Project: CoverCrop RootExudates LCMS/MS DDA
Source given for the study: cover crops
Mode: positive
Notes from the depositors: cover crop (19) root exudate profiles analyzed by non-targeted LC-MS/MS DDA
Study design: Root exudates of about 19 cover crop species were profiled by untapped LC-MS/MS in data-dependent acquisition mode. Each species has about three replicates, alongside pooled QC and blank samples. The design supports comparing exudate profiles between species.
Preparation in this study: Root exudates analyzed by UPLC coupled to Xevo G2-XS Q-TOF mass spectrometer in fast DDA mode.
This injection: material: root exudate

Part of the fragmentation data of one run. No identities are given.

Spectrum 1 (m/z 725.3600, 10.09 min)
"Product m/z","Relative intensity"
"123.9463","15"
"210.0806","12"
"210.0926","5"
"211.0987","5"
"227.0842","7"
"311.1369","5"
"383.1369","5"
"406.3422","6"
"409.1703","6"
"409.1832","5"
"411.1967","12"
"566.2630","5"
"611.2991","15"
"684.3011","6"
"684.4167","5"
"685.3724","12"
"685.3869","6"
"725.3698","100"

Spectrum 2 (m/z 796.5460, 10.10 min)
"Product m/z","Relative intensity"
"225.1326","5"
"310.1488","6"
"313.1371","5"
"387.1433","13"
"407.1485","6"
"415.1576","6"
"456.2740","5"
"559.3927","5"
"585.1877","6"
"646.4510","6"
"663.3842","5"
"713.3314","6"
"714.3276","11"
"736.2802","6"
"737.3185","5"
"755.3091","5"
"771.6376","5"
"796.5349","100"

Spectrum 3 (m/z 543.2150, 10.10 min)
"Product m/z","Relative intensity"
"90.0668","40"
"221.1209","37"
"221.1339","26"
"247.0880","32"
"371.1594","49"
"387.2161","26"
"397.1680","27"
"413.3264","63"
"420.2497","32"
"443.8156","28"
"462.4206","50"
"463.3176","74"
"482.6629","71"
"498.2828","30"
"503.2615","78"
"525.3264","100"
"526.3498","47"
"529.9551","28"

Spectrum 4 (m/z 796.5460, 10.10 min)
"Product m/z","Relative intensity"
"348.1862","4"
"368.1877","5"
"372.1720","11"
"393.1974","5"
"449.1799","5"
"501.5883","5"
"512.2562","6"
"528.2516","5"
"628.1153","11"
"713.3079","6"
"714.3254","22"
"715.3113","6"
"715.3294","9"
"738.5051","7"
"755.2876","9"
"756.2554","5"
"759.7710","6"
"796.5469","100"

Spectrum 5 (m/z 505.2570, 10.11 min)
"Product m/z","Relative intensity"
"211.1057","11"
"211.1224","13"
"232.0785","23"
"271.1311","28"
"303.1766","18"
"307.1909","9"
"308.0124","9"
"313.0418","10"
"321.1793","20"
"353.2116","27"
"371.1632","11"
"381.1055","14"
"381.2101","22"
"382.1345","9"
"383.1085","30"
"383.1215","100"
"424.1222","10"
"424.1491","98"

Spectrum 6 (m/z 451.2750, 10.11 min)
"Product m/z","Relative intensity"
"89.0577","4"
"194.0973","11"
"212.0706","4"
"233.1217","5"
"239.1341","4"
"259.0940","3"
"337.0667","4"
"351.1972","4"
"371.1440","3"
"371.1670","100"
"391.1968","3"
"402.2358","4"
"407.2813","4"
"410.2842","3"
"411.1928","4"
"433.2572","4"
"433.3414","12"
"434.3877","3"

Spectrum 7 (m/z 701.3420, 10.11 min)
"Product m/z","Relative intensity"
"89.0645","12"
"184.0268","5"
"222.1412","4"
"371.1671","8"
"373.0470","6"
"383.1718","5"
"388.1529","5"
"403.2292","5"
"435.2426","5"
"497.1067","7"
"562.2463","5"
"598.9136","6"
"601.2943","13"
"620.3226","9"
"621.2322","5"
"621.3467","11"
"641.4421","5"
"701.3428","100"

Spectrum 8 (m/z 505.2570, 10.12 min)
"Product m/z","Relative intensity"
"218.0639","6"
"219.0677","7"
"254.9734","6"
"291.1746","7"
"293.1882","10"
"303.1822","8"
"321.1893","28"
"325.0489","9"
"331.1664","7"
"335.1982","6"
"339.1937","6"
"349.1924","16"
"353.2066","12"
"363.2041","16"
"383.1217","100"
"392.2001","7"
"424.1493","81"
"441.2299","12"

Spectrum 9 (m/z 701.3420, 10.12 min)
"Product m/z","Relative intensity"
"210.0878","100"
"243.2368","38"
"253.1366","38"
"287.2477","38"
"309.1512","81"
"349.1119","56"
"357.1800","39"
"369.2136","44"
"371.1667","67"
"411.2203","41"
"412.9987","73"
"444.1951","38"
"501.7509","38"
"580.0887","61"
"614.0251","47"
"634.0687","48"
"660.2294","52"
"685.0391","39"

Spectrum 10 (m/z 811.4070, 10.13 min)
"Product m/z","Relative intensity"
"127.0400","4"
"307.2080","3"
"593.5245","4"
"606.3015","3"
"613.3112","3"
"634.5885","4"
"647.2669","3"
"668.8731","3"
"677.2746","3"
"699.1614","4"
"709.9462","3"
"730.2957","4"
"744.1700","3"
"769.3194","4"
"783.4414","3"
"784.3382","3"
"796.9284","4"
"811.4158","100"

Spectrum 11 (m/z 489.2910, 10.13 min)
"Product m/z","Relative intensity"
"117.0940","7"
"135.0691","5"
"217.2409","6"
"235.1382","8"
"269.1975","8"
"303.1954","6"
"365.1479","34"
"366.1497","100"
"367.1394","9"
"367.1570","12"
"371.1668","18"
"377.2197","6"
"378.2410","5"
"384.1653","16"
"425.1459","7"
"449.2384","23"
"453.2942","10"
"489.2878","31"

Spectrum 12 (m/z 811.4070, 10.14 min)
"Product m/z","Relative intensity"
"296.3057","9"
"396.7565","12"
"409.2382","9"
"460.5219","9"
"483.2383","13"
"485.0197","11"
"495.9006","10"
"515.0380","8"
"531.2374","9"
"575.2466","11"
"645.6891","14"
"674.7444","8"
"729.3140","16"
"754.8490","11"
"783.7648","9"
"787.5909","12"
"799.2785","9"
"811.4087","100"

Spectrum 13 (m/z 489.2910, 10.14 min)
"Product m/z","Relative intensity"
"83.0494","9"
"108.0910","6"
"220.1048","8"
"265.1195","6"
"281.1692","6"
"305.1425","6"
"362.1608","6"
"365.1511","11"
"366.1511","100"
"367.1348","22"
"367.1483","11"
"368.2040","13"
"371.1629","12"
"372.1659","18"
"409.1375","6"
"435.2867","7"
"448.9275","6"
"449.2002","6"

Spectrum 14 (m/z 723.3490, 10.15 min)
"Product m/z","Relative intensity"
"69.0659","1"
"85.0294","1"
"148.0826","1"
"210.0824","1"
"224.1051","1"
"247.2051","1"
"363.1278","1"
"481.2545","1"
"493.3484","1"
"525.2521","1"
"544.9421","1"
"561.7628","1"
"589.9488","1"
"600.6458","1"
"652.9083","1"
"664.3881","1"
"678.1442","1"
"723.3578","100"

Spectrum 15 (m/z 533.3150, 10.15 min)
"Product m/z","Relative intensity"
"106.0672","31"
"142.1621","34"
"147.1135","34"
"259.1220","74"
"277.1515","56"
"323.2653","51"
"331.2264","32"
"365.1392","46"
"387.9744","38"
"405.2153","32"
"406.7874","31"
"440.3024","33"
"441.2978","31"
"445.2927","43"
"457.2938","35"
"476.3344","59"
"493.1510","54"
"533.3195","100"

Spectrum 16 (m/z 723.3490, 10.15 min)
"Product m/z","Relative intensity"
"170.0647","1"
"197.1353","1"
"300.6738","1"
"320.2511","1"
"321.1355","1"
"356.1793","1"
"371.1726","1"
"478.2840","1"
"587.0282","1"
"588.7720","1"
"590.4589","1"
"607.4083","1"
"639.3320","1"
"663.4415","1"
"683.3484","1"
"703.6966","1"
"716.6409","1"
"723.3560","100"

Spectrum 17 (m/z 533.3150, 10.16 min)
"Product m/z","Relative intensity"
"113.1196","45"
"143.0918","46"
"275.1835","31"
"296.2168","36"
"298.3237","47"
"323.2729","49"
"324.0915","49"
"378.1882","31"
"386.2796","56"
"437.2479","37"
"449.3562","31"
"451.1165","32"
"474.3422","37"
"476.3356","56"
"491.2620","47"
"493.3254","53"
"494.0644","63"
"533.3070","100"

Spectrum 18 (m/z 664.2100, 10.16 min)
"Product m/z","Relative intensity"
"317.1757","18"
"344.3077","100"
"344.3304","30"
"399.6854","11"
"437.2267","12"
"515.3622","20"
"539.0510","18"
"546.4036","11"
"551.2397","24"
"551.3436","13"
"552.2621","15"
"554.2441","15"
"554.2587","40"
"563.3745","13"
"577.3641","12"
"606.0456","11"
"617.6248","12"
"647.5128","13"

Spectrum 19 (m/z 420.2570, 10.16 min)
"Product m/z","Relative intensity"
"89.0646","80"
"107.0883","39"
"146.9842","38"
"149.0489","38"
"163.0826","46"
"204.9179","70"
"242.1638","38"
"261.0545","45"
"265.2288","38"
"281.1663","39"
"328.1944","54"
"335.1777","48"
"339.1701","68"
"341.2723","90"
"382.4141","39"
"402.2427","73"
"406.2206","46"
"420.2605","100"

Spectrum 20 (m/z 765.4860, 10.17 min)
"Product m/z","Relative intensity"
"177.1131","33"
"244.1207","35"
"266.1562","55"
"324.1126","64"
"362.2911","58"
"459.2567","42"
"550.8274","83"
"606.3443","35"
"621.2753","41"
"662.0061","50"
"703.4369","39"
"719.3351","48"
"724.3857","36"
"726.3655","36"
"731.5009","47"
"741.7110","41"
"747.4984","39"
"752.4051","100"

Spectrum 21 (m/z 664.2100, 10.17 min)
"Product m/z","Relative intensity"
"219.1378","17"
"282.9419","21"
"285.9513","27"
"289.0894","18"
"322.9834","26"
"344.3049","100"
"409.3401","18"
"430.1292","21"
"442.2888","31"
"497.0304","18"
"537.3472","18"
"552.2542","57"
"552.2776","34"
"554.2497","79"
"555.2516","55"
"577.2697","21"
"608.3925","25"
"636.3882","23"

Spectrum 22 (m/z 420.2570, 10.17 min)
"Product m/z","Relative intensity"
"97.0444","28"
"124.0838","38"
"133.9871","31"
"177.0924","41"
"192.1217","45"
"202.0882","47"
"229.2157","27"
"237.1138","29"
"250.0687","34"
"251.0720","52"
"279.0537","40"
"290.2225","57"
"293.1695","100"
"315.2079","59"
"321.1494","29"
"328.1974","38"
"373.2418","43"
"374.3001","41"

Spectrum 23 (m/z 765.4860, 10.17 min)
"Product m/z","Relative intensity"
"253.1516","3"
"343.2309","2"
"355.2123","2"
"389.2289","2"
"400.0989","5"
"417.2189","3"
"418.1293","3"
"467.2030","5"
"504.0658","4"
"543.2902","2"
"662.9343","4"
"666.8065","3"
"683.3121","2"
"684.3737","3"
"702.0131","3"
"724.9756","3"
"755.7291","5"
"765.4927","100"

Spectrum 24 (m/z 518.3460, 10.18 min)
"Product m/z","Relative intensity"
"111.0845","46"
"112.1123","46"
"132.9608","38"
"142.0740","44"
"218.8875","69"
"259.1667","40"
"273.2238","65"
"297.2779","40"
"330.1896","42"
"334.0805","100"
"343.2108","40"
"367.2288","85"
"407.1305","58"
"433.0486","92"
"446.4087","42"
"477.2236","58"
"477.2368","62"
"490.2970","48"

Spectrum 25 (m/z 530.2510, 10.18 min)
"Product m/z","Relative intensity"
"99.0464","34"
"107.9723","34"
"133.0862","51"
"238.1220","63"
"314.1473","68"
"320.8615","46"
"365.1569","63"
"366.1429","55"
"367.1480","61"
"388.1914","58"
"389.9101","48"
"392.2528","37"
"407.1286","37"
"407.2001","46"
"425.2777","37"
"465.2499","100"
"466.1695","55"
"489.2927","59"

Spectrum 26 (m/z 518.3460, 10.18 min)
"Product m/z","Relative intensity"
"100.1214","74"
"158.9076","40"
"164.0854","76"
"181.1705","52"
"194.9984","50"
"237.1248","42"
"259.1776","42"
"355.1183","50"
"364.3549","42"
"372.3527","44"
"378.2471","66"
"382.2558","68"
"387.2697","78"
"391.2428","100"
"403.0923","44"
"441.1939","66"
"468.7948","42"
"477.2614","42"

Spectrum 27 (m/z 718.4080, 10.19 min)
"Product m/z","Relative intensity"
"95.0852","70"
"189.0485","64"
"261.0850","89"
"279.2007","84"
"335.1972","100"
"371.1620","77"
"447.2624","55"
"448.1219","86"
"471.2435","73"
"475.2726","57"
"503.2775","98"
"514.0869","89"
"531.2618","61"
"627.3391","93"
"655.1615","75"
"676.2527","70"
"679.2869","59"
"683.9907","61"

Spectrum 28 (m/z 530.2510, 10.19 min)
"Product m/z","Relative intensity"
"71.0870","35"
"110.0346","28"
"125.0463","46"
"210.0924","30"
"238.1261","50"
"276.1652","47"
"340.2961","48"
"365.1399","42"
"365.1819","29"
"366.1543","100"
"371.1633","61"
"371.1759","58"
"373.2509","35"
"410.1474","49"
"417.2469","30"
"426.1279","29"
"459.3138","42"
"476.2688","76"

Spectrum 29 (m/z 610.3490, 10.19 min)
"Product m/z","Relative intensity"
"199.1228","56"
"242.9223","61"
"299.1517","93"
"323.1451","52"
"391.1954","52"
"423.2142","52"
"433.2319","70"
"437.2341","81"
"437.2519","65"
"439.3494","72"
"441.2669","89"
"451.2215","69"
"457.0645","61"
"465.2261","96"
"466.2403","72"
"467.2006","100"
"470.2696","91"
"510.3514","63"

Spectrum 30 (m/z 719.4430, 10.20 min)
"Product m/z","Relative intensity"
"304.2323","64"
"371.1801","100"
"467.2121","93"
"475.3088","55"
"515.2528","64"
"564.2758","88"
"575.3633","81"
"582.2929","60"
"596.3316","74"
"611.3370","60"
"615.9592","76"
"627.4044","79"
"632.0718","60"
"633.3326","83"
"657.3384","90"
"675.1681","100"
"679.3381","62"
"702.3283","67"

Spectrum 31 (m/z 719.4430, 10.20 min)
"Product m/z","Relative intensity"
"101.9426","4"
"185.0806","4"
"208.0977","4"
"247.0561","5"
"311.0872","4"
"371.1505","5"
"424.1491","5"
"468.2249","5"
"511.3023","4"
"579.3137","5"
"594.3013","7"
"612.3593","4"
"629.1658","8"
"640.0014","6"
"671.3629","10"
"673.1085","4"
"701.3989","6"
"719.4528","100"

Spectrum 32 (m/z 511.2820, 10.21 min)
"Product m/z","Relative intensity"
"89.0585","22"
"123.0399","21"
"133.0861","16"
"181.0884","36"
"182.0907","29"
"196.1051","100"
"196.1180","69"
"197.1107","25"
"240.1297","30"
"273.1040","15"
"289.0034","16"
"295.1581","21"
"297.1691","97"
"371.1524","19"
"387.3077","16"
"470.2946","29"
"475.2700","16"
"477.7518","16"

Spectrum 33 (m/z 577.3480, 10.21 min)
"Product m/z","Relative intensity"
"127.1503","32"
"164.9132","49"
"184.8899","38"
"220.1445","29"
"235.1618","30"
"259.1338","33"
"265.0767","35"
"312.8744","58"
"367.1912","30"
"374.2114","42"
"393.1419","48"
"405.2701","42"
"417.2625","100"
"447.2486","33"
"503.2888","59"
"519.3285","34"
"560.4145","42"
"561.3927","39"

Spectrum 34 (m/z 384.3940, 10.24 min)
"Product m/z","Relative intensity"
"69.0711","28"
"93.0669","46"
"127.1116","29"
"136.0509","58"
"143.0925","71"
"153.0547","34"
"206.0935","46"
"209.0936","31"
"273.0747","45"
"287.1207","29"
"290.1971","32"
"297.0897","32"
"309.2082","32"
"324.3239","32"
"340.1725","32"
"349.2316","31"
"349.2504","100"
"367.2061","32"

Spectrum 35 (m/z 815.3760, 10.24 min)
"Product m/z","Relative intensity"
"70.0854","6"
"325.8057","6"
"351.2184","11"
"355.0892","7"
"425.3257","6"
"464.7500","8"
"467.2091","100"
"468.2172","15"
"485.1583","6"
"507.2352","6"
"531.9519","6"
"613.2729","7"
"687.9197","8"
"700.4067","6"
"729.1410","8"
"753.0204","6"
"779.4813","6"
"811.4840","7"

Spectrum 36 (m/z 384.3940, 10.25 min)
"Product m/z","Relative intensity"
"67.0570","49"
"93.0633","100"
"107.0917","72"
"137.0982","28"
"147.0761","35"
"147.9514","36"
"165.0572","28"
"178.1618","31"
"192.0230","33"
"201.1314","50"
"243.0769","31"
"272.3064","40"
"273.1178","35"
"304.1854","39"
"315.1676","46"
"317.1618","32"
"344.2203","38"
"345.1346","46"

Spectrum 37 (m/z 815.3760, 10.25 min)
"Product m/z","Relative intensity"
"107.0693","5"
"213.1176","7"
"242.2152","5"
"311.0914","5"
"441.4957","23"
"449.3613","5"
"467.2055","70"
"467.2182","26"
"468.2137","26"
"579.3395","5"
"592.7477","5"
"603.3853","6"
"635.1003","5"
"665.3860","5"
"672.3587","7"
"733.3170","8"
"759.1011","6"
"815.3812","100"

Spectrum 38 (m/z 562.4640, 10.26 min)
"Product m/z","Relative intensity"
"140.1098","4"
"176.1228","8"
"176.1281","5"
"191.1862","5"
"267.2051","5"
"325.0372","4"
"338.2686","5"
"352.3108","7"
"419.2845","5"
"481.2082","6"
"508.4577","4"
"509.4567","5"
"526.4641","26"
"526.4905","12"
"544.3636","9"
"544.4736","100"
"544.5093","4"
"545.4789","40"

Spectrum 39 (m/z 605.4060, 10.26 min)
"Product m/z","Relative intensity"
"100.1101","86"
"134.9993","45"
"191.0863","93"
"249.1136","43"
"256.1867","57"
"301.0533","45"
"303.1889","52"
"346.0366","48"
"346.4148","43"
"346.9483","100"
"364.0412","59"
"371.1773","45"
"381.2178","48"
"503.2708","45"
"522.2017","45"
"569.1106","45"
"569.2604","45"
"588.4656","80"

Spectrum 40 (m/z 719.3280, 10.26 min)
"Product m/z","Relative intensity"
"107.0855","19"
"208.8611","16"
"296.1830","19"
"309.1587","17"
"351.2563","19"
"357.1908","19"
"371.1455","41"
"371.1618","100"
"372.1763","26"
"376.1824","18"
"429.2242","20"
"506.1859","20"
"541.6524","22"
"579.3204","25"
"585.3357","25"
"614.3386","17"
"659.4192","18"
"702.3237","43"

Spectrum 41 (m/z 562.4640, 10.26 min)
"Product m/z","Relative intensity"
"81.0753","5"
"109.1062","7"
"191.1211","7"
"317.2470","6"
"352.2839","6"
"366.0807","7"
"526.4697","36"
"544.4772","100"
"545.4821","37"

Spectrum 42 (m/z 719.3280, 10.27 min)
"Product m/z","Relative intensity"
"226.9491","3"
"277.2117","3"
"371.1509","5"
"371.1700","20"
"395.8488","3"
"434.1252","3"
"483.2307","4"
"514.6656","3"
"519.3034","3"
"533.2602","3"
"551.0400","3"
"627.3723","3"
"630.4382","3"
"657.3539","3"
"676.2571","3"
"684.3955","4"
"706.8275","4"
"719.3354","100"

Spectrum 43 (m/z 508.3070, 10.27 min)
"Product m/z","Relative intensity"
"196.1264","6"
"224.9469","5"
"284.9651","5"
"284.9923","5"
"299.0064","7"
"311.0847","8"
"355.0749","11"
"355.0930","21"
"356.0915","10"
"385.1154","52"
"386.1175","10"
"387.1222","5"
"427.1581","5"
"467.2063","100"
"468.1975","11"
"468.2178","27"
"495.5317","7"
"508.2997","7"

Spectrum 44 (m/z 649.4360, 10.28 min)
"Product m/z","Relative intensity"
"156.1437","22"
"183.0382","28"
"251.1214","20"
"254.0230","53"
"327.1846","21"
"384.2913","24"
"434.2150","20"
"439.1969","50"
"443.3444","23"
"516.9449","46"
"526.3916","30"
"539.3311","24"
"554.2681","20"
"563.1763","24"
"567.0408","20"
"591.2179","43"
"610.8827","100"
"615.8742","22"

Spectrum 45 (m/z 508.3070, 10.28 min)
"Product m/z","Relative intensity"
"224.9460","7"
"279.9775","8"
"285.0101","8"
"311.0894","18"
"343.0778","8"
"355.0841","26"
"381.6561","8"
"384.1344","10"
"385.1070","32"
"385.1215","86"
"394.1471","11"
"402.4322","6"
"405.8116","6"
"444.3665","8"
"467.2049","100"
"468.1982","8"
"468.2189","12"
"508.3006","35"

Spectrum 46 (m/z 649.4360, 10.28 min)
"Product m/z","Relative intensity"
"100.1079","54"
"184.0851","52"
"244.8583","54"
"295.1029","39"
"367.1461","41"
"371.1610","39"
"389.1428","52"
"404.2496","46"
"420.9028","78"
"433.3198","100"
"473.2034","43"
"476.3056","50"
"514.3085","48"
"527.2820","52"
"549.4356","43"
"605.3306","43"
"609.3402","50"
"638.0579","54"

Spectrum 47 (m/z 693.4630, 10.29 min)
"Product m/z","Relative intensity"
"83.0493","35"
"188.1042","100"
"299.1646","30"
"322.1120","32"
"337.2417","28"
"343.2157","27"
"350.2257","27"
"380.2574","31"
"421.2264","31"
"471.1119","37"
"486.2987","35"
"512.3176","30"
"565.2298","28"
"592.4480","38"
"599.4160","31"
"615.5225","32"
"647.2796","31"
"654.3901","28"

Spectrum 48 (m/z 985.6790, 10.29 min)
"Product m/z","Relative intensity"
"117.0926","1"
"293.2162","1"
"487.2290","2"
"527.2374","1"
"565.0984","1"
"622.4007","5"
"670.2185","2"
"687.3535","1"
"704.3893","2"
"760.7314","2"
"809.3713","2"
"857.3986","2"
"865.6855","2"
"881.7916","2"
"882.1843","1"
"978.8157","2"
"980.5291","2"
"985.6696","100"

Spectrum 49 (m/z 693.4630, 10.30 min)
"Product m/z","Relative intensity"
"86.0680","25"
"112.1144","48"
"134.0919","36"
"149.1293","22"
"288.1241","22"
"344.1432","35"
"344.2096","21"
"353.2091","95"
"355.2597","100"
"359.1975","27"
"387.1463","25"
"479.3340","27"
"486.6948","45"
"519.3293","22"
"524.3664","25"
"564.3723","23"
"569.1128","40"
"657.6406","24"

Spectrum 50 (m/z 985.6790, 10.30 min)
"Product m/z","Relative intensity"
"575.0646","44"
"627.9012","53"
"641.3109","69"
"672.3446","73"
"739.3216","73"
"766.3417","53"
"775.7305","49"
"782.3843","49"
"887.3679","56"
"900.9773","67"
"936.7175","53"
"944.4358","89"
"945.9750","100"
"951.8363","62"
"965.6946","47"
"967.1807","58"
"968.2392","60"
"982.8394","51"

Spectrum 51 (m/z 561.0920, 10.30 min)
"Product m/z","Relative intensity"
"133.0920","29"
"143.1643","39"
"219.1089","46"
"224.1201","19"
"229.1955","25"
"247.1733","27"
"292.1544","21"
"323.0380","23"
"382.2223","24"
"394.2216","27"
"396.0724","23"
"416.2255","21"
"495.9593","19"
"521.1501","22"
"526.8432","19"
"539.6435","31"
"544.4726","61"
"544.4872","100"

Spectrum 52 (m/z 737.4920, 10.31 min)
"Product m/z","Relative intensity"
"249.1217","100"
"377.0776","85"
"381.1562","46"
"390.3362","42"
"391.0648","48"
"397.2189","48"
"423.2418","42"
"440.8628","60"
"451.1695","42"
"533.3012","54"
"534.1586","69"
"537.2631","48"
"564.3366","54"
"571.3387","46"
"609.4246","56"
"661.3423","52"
"719.0107","58"
"720.4758","56"

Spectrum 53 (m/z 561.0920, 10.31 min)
"Product m/z","Relative intensity"
"173.1356","40"
"205.1112","37"
"228.1307","43"
"234.1924","46"
"249.1517","43"
"279.2055","41"
"314.7184","40"
"331.2643","41"
"392.1340","100"
"433.9208","40"
"445.2744","48"
"450.2324","48"
"450.3537","43"
"459.3231","60"
"497.3355","62"
"503.1976","38"
"526.4797","73"
"533.9650","59"

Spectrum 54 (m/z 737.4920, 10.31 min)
"Product m/z","Relative intensity"
"222.0920","5"
"322.0557","4"
"326.9846","4"
"351.1963","4"
"368.1785","4"
"371.1664","11"
"423.2255","4"
"435.1437","5"
"444.1389","7"
"500.7430","9"
"560.3201","5"
"639.2747","9"
"649.0046","6"
"709.4485","5"
"715.7131","4"
"719.4067","4"
"720.4008","6"
"737.4879","100"

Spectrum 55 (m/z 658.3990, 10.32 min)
"Product m/z","Relative intensity"
"87.0738","34"
"89.0639","32"
"175.0339","34"
"257.2334","35"
"277.1515","34"
"289.1768","34"
"375.1744","32"
"406.3648","44"
"439.3042","47"
"477.3803","32"
"480.2384","35"
"490.1711","37"
"490.4395","53"
"543.1708","39"
"549.4186","100"
"582.2786","81"
"613.3611","48"
"650.3232","35"

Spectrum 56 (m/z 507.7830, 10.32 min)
"Product m/z","Relative intensity"
"205.0234","37"
"216.9252","23"
"294.1682","53"
"308.1875","30"
"331.1424","23"
"358.0911","25"
"384.0963","42"
"385.1096","92"
"385.1240","100"
"386.1252","39"
"421.2893","26"
"422.3080","37"
"426.1342","38"
"467.2112","76"
"467.2798","39"
"468.2192","24"
"481.4128","28"
"490.3211","39"

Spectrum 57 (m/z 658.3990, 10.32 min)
"Product m/z","Relative intensity"
"115.0795","62"
"117.0883","27"
"133.0873","100"
"161.1288","26"
"205.1505","24"
"221.1541","27"
"229.1772","78"
"323.1680","24"
"370.9377","27"
"371.1574","28"
"388.2056","28"
"411.0335","27"
"501.1775","25"
"524.8148","28"
"593.3558","25"
"601.3636","25"
"623.4235","37"
"652.3993","31"

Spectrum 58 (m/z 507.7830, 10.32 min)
"Product m/z","Relative intensity"
"197.0640","26"
"239.2471","25"
"242.9520","19"
"284.9601","19"
"304.1448","18"
"343.0649","22"
"355.0584","27"
"355.0741","31"
"381.1876","23"
"385.1027","79"
"385.1179","100"
"386.1120","59"
"402.0039","27"
"436.3586","36"
"466.2126","25"
"467.2042","29"
"467.3043","25"
"478.3420","25"

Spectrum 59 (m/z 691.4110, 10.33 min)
"Product m/z","Relative intensity"
"149.0582","4"
"149.1368","5"
"343.1203","4"
"438.8690","5"
"487.8027","4"
"549.8054","6"
"603.3802","4"
"609.3834","4"
"611.0328","4"
"611.2985","4"
"620.4502","4"
"621.8815","4"
"629.3125","11"
"633.4685","4"
"654.9697","5"
"687.0997","4"
"687.4938","5"
"691.4159","100"

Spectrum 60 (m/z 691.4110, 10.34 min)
"Product m/z","Relative intensity"
"87.0492","82"
"342.2683","100"
"371.1723","38"
"378.2755","44"
"378.9729","36"
"447.2777","45"
"490.2275","64"
"529.3875","55"
"541.3104","36"
"558.3530","45"
"570.0193","38"
"573.3752","38"
"610.9711","45"
"615.2828","36"
"619.4402","56"
"632.8228","44"
"662.4050","88"
"672.3506","71"

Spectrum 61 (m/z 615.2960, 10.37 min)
"Product m/z","Relative intensity"
"131.0778","48"
"177.1067","54"
"207.0611","58"
"228.1575","46"
"273.1551","50"
"363.1938","65"
"371.9770","42"
"385.1919","90"
"403.1242","50"
"423.2463","71"
"443.3458","100"
"445.2193","48"
"454.3695","58"
"455.3487","65"
"499.2660","42"
"499.3691","42"
"527.3821","69"
"607.2311","46"

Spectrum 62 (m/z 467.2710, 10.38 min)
"Product m/z","Relative intensity"
"70.0812","47"
"110.1076","45"
"116.1106","36"
"164.9323","31"
"209.0779","32"
"231.1340","31"
"242.9583","35"
"265.0382","28"
"299.0822","63"
"342.9987","31"
"365.2335","32"
"385.1774","100"
"385.8871","45"
"386.1778","35"
"388.2991","34"
"426.2558","54"
"438.2870","61"
"444.5156","50"

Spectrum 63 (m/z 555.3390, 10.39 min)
"Product m/z","Relative intensity"
"92.0620","35"
"117.0966","87"
"145.0316","68"
"146.0905","41"
"171.1021","37"
"183.0351","50"
"219.1017","78"
"221.1101","35"
"243.1625","56"
"295.1693","41"
"299.8565","44"
"376.3265","59"
"391.1686","51"
"397.2712","100"
"471.2570","63"
"514.2977","37"
"521.1595","41"
"538.4033","38"

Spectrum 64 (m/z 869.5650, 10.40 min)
"Product m/z","Relative intensity"
"55.0183","5"
"100.1173","5"
"536.9175","4"
"558.2113","4"
"651.0910","5"
"655.0037","5"
"699.1254","5"
"705.3582","5"
"770.4845","4"
"788.9515","9"
"792.0995","7"
"815.9647","7"
"825.4557","5"
"828.9567","7"
"830.0099","8"
"840.2838","7"
"867.7593","5"
"869.5660","100"

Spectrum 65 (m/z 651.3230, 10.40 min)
"Product m/z","Relative intensity"
"138.0632","47"
"206.9229","81"
"249.0425","44"
"294.1081","72"
"348.2566","47"
"384.0513","49"
"398.1524","56"
"412.3482","60"
"503.7767","44"
"527.0660","100"
"534.4227","47"
"573.3887","77"
"574.6663","44"
"579.3977","56"
"609.2892","72"
"610.2142","65"
"610.9862","49"
"639.8751","95"

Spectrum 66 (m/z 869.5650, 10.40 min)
"Product m/z","Relative intensity"
"159.0424","4"
"363.1086","5"
"408.2233","8"
"447.7787","4"
"494.2483","4"
"511.1014","5"
"523.3352","4"
"570.8246","8"
"622.8427","4"
"629.8306","5"
"636.3500","11"
"680.3066","8"
"709.0858","12"
"754.5532","5"
"764.4335","4"
"827.9496","5"
"828.1458","6"
"869.5720","100"

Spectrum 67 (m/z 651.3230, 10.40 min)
"Product m/z","Relative intensity"
"88.0477","41"
"119.9624","100"
"209.0838","36"
"211.0412","36"
"273.1433","36"
"306.1205","43"
"323.1464","79"
"326.2248","43"
"339.2921","39"
"343.2317","36"
"411.1500","38"
"488.2918","89"
"560.7853","39"
"575.0311","38"
"598.2798","39"
"611.2459","45"
"622.6752","46"
"634.4938","46"

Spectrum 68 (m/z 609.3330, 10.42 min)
"Product m/z","Relative intensity"
"101.0571","56"
"187.1484","72"
"221.1109","56"
"246.1574","75"
"313.1301","58"
"347.2556","58"
"368.1304","89"
"385.1132","58"
"393.2623","75"
"396.2402","100"
"424.6927","100"
"437.2351","81"
"469.3000","92"
"478.9572","64"
"493.4417","69"
"547.2902","61"
"549.3711","78"
"591.3058","72"

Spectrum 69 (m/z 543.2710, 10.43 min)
"Product m/z","Relative intensity"
"209.0916","73"
"234.1505","76"
"265.1139","51"
"301.0744","49"
"318.1984","58"
"331.2191","62"
"379.1616","96"
"398.2362","47"
"411.7366","47"
"440.2978","100"
"443.7983","47"
"462.0702","53"
"475.1080","47"
"502.2845","62"
"503.2448","49"
"520.8748","44"
"525.3845","76"
"527.3660","60"

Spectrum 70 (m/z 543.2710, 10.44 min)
"Product m/z","Relative intensity"
"82.9449","33"
"190.1635","39"
"198.8697","36"
"199.0811","34"
"287.0773","45"
"299.0700","100"
"328.1650","36"
"333.2055","33"
"380.1736","43"
"383.2691","96"
"387.2070","33"
"415.1270","36"
"429.1346","34"
"439.3155","40"
"442.7522","36"
"442.8175","43"
"446.7693","36"
"484.2991","34"

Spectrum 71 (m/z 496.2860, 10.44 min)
"Product m/z","Relative intensity"
"89.0594","67"
"128.1506","20"
"166.1217","23"
"233.0931","20"
"297.1450","20"
"301.0739","17"
"340.0566","26"
"373.1964","41"
"419.2044","23"
"426.1391","17"
"453.2864","25"
"455.2451","100"
"456.1753","28"
"456.2460","38"
"456.2686","23"
"459.8248","17"
"460.3056","41"
"496.2883","27"

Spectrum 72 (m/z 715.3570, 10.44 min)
"Product m/z","Relative intensity"
"175.1426","49"
"183.1421","53"
"219.0011","78"
"273.1084","43"
"297.2482","100"
"355.9836","49"
"367.2128","47"
"388.1969","84"
"390.3236","55"
"511.1833","49"
"551.8950","47"
"598.3774","49"
"601.8256","76"
"604.3305","59"
"610.2181","49"
"656.3074","45"
"674.3591","86"
"677.4150","55"

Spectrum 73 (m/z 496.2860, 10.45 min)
"Product m/z","Relative intensity"
"104.0858","17"
"313.2114","21"
"333.9947","17"
"373.2106","18"
"396.0901","18"
"399.0680","17"
"414.3816","25"
"419.2103","33"
"422.4543","18"
"451.3877","17"
"453.2507","23"
"453.2979","18"
"455.2475","100"
"455.2934","17"
"456.2512","27"
"458.7117","33"
"460.3052","25"
"479.2484","24"

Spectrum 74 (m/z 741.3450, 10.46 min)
"Product m/z","Relative intensity"
"90.9802","6"
"113.0881","6"
"242.1871","11"
"391.3376","5"
"426.2199","4"
"490.0283","14"
"552.3021","5"
"565.0061","6"
"565.1276","7"
"575.3798","12"
"613.7916","5"
"656.2773","5"
"668.5213","5"
"683.3228","8"
"700.8986","5"
"713.3505","5"
"730.6224","5"
"741.3560","100"
